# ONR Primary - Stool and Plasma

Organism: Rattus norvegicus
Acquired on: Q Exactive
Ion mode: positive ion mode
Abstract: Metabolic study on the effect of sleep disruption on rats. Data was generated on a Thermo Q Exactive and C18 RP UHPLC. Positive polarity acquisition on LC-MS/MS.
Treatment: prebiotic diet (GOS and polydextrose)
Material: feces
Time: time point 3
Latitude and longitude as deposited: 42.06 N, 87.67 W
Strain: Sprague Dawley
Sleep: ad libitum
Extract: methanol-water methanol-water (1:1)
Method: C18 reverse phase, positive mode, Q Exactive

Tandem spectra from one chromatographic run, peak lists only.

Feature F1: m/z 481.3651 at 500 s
DOMINANT [60-100%]: 481.366
MINOR [5-25%]: 427.472; 414.470; 329.245; 191.104; 170.860; 74.904

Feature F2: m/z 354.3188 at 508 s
DOMINANT [60-100%]: 117.073; 95.016
MAJOR [25-60%]: 331.303; 313.292; 131.089; 93.037; 79.022
MINOR [5-25%]: 75.027; 71.086; 61.011

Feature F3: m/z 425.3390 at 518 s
DOMINANT [60-100%]: 425.338
MINOR [5-25%]: 282.283; 147.117; 134.110; 123.117; 121.102; 107.086; 95.086; 81.071; 69.071

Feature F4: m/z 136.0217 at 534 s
DOMINANT [60-100%]: 136.022
MINOR [5-25%]: 116.076; 109.076; 107.086

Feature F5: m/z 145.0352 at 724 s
DOMINANT [60-100%]: 122.020
MAJOR [25-60%]: 121.966; 84.960
MINOR [5-25%]: 120.981; 103.956; 102.971; 97.008; 62.930
TRACE [0-5%]: 145.035; 56.966
